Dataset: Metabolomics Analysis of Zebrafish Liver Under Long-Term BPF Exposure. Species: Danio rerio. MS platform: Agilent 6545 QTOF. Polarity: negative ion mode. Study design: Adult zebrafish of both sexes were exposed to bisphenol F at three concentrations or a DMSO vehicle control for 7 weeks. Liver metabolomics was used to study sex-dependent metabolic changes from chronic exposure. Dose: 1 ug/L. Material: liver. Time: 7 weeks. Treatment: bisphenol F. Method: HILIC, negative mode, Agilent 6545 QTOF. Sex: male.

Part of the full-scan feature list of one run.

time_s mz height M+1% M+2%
485 259.0 3.3e3 - -
487 357.0 1.8e3 - -
488 270.9 1.8e3 - -
488 139.0 6.3e2 - -
490 252.9 1.0e3 - -
491 91.0 1.5e3 - -
493 196.9 9.2e2 - -
494 97.0 3.3e4 - -
494 194.9 1.1e4 - -
494 80.0 7.5e2 - -
494 744.1 5.3e2 - -
495 264.9 2.8e3 - -
495 174.9 1.9e3 - -
495 99.0 1.0e3 - -
496 79.0 1.5e3 - -
497 167.0 3.4e3 - -
497 89.0 2.0e3 - -
497 371.5 6.9e2 - -
498 245.0 7.8e2 - -
499 119.0 1.6e3 - -
499 194.9 1.3e3 - -
500 116.9 9.2e2 - -
502 173.0 1.4e3 - -
511 145.0 8.8e2 - -
516 91.0 1.7e3 - -
517 101.0 4.9e3 - -
517 611.1 1.0e3 - -
518 305.1 4.8e2 - -
523 154.9 1.4e3 - -
523 236.9 9.2e2 - -
523 75.0 5.5e2 - -
523 162.9 5.2e2 - -
524 117.0 2.2e4 - -
524 73.0 7.0e3 - -
524 161.0 6.9e3 - -
524 198.9 2.1e3 - -
527 220.9 8.0e2 - -
528 138.9 1.9e3 - -
529 182.9 1.5e3 - -
530 204.9 6.7e2 - -
531 167.0 1.3e3 - -
532 101.0 1.2e4 - -
532 145.0 2.3e3 - -
532 123.0 2.2e3 - -
534 188.9 4.7e2 - -
535 91.0 1.5e3 - -
538 579.0 7.7e2 - -
546 145.1 1.1e3 - -
551 173.1 9.5e2 - -
554 194.9 7.4e2 - -
559 133.0 5.8e2 - -
560 104.0 1.6e3 - -
562 320.1 1.0e3 - -
575 97.0 5.0e2 - -
602 173.0 2.5e3 - -
604 154.9 6.2e2 - -
606 97.0 4.5e2 - -
631 96.0 5.1e2 - -
650 77.0 5.7e2 - -
710 293.2 4.1e2 - -
826 191.0 1.4e3 - -
835 97.0 1.5e3 - -
838 175.0 4.8e3 - -
849 156.9 7.3e2 - -
889 77.0 4.6e2 - -
959 77.0 4.7e2 - -
961 173.0 3.0e3 - -
961 337.9 2.9e3 - -
961 91.0 2.4e3 - -
961 560.9 1.7e3 - -
961 83.0 8.8e2 - -
961 283.3 6.1e2 - -
961 154.9 5.8e2 - -
962 249.0 5.3e4 - -
965 119.0 3.9e4 - -
965 967.0 1.0e3 - -
967 183.0 4.1e2 - -
988 119.0 1.5e4 - -
1006 119.0 1.4e4 - -
1018 119.0 1.4e4 - -
1036 119.0 1.4e4 - -
1051 103.0 4.3e2 - -
1075 119.0 1.3e4 - -
1088 119.0 1.2e4 - -
1098 119.0 1.2e4 - -
1107 119.0 1.3e4 - -
1111 119.0 1.3e4 - -
1120 119.0 1.3e4 - -
1130 119.0 1.3e4 - -
1153 119.0 1.2e4 - -
1160 119.0 1.3e4 - -
1167 119.0 1.2e4 - -
1178 119.0 1.3e4 - -
1180 103.0 4.2e2 - -
1199 119.0 1.2e4 - -
1207 119.0 1.2e4 - -
1218 119.0 1.2e4 - -
1237 119.0 1.2e4 - -
1247 119.0 1.3e4 - -
1259 119.0 1.2e4 - -
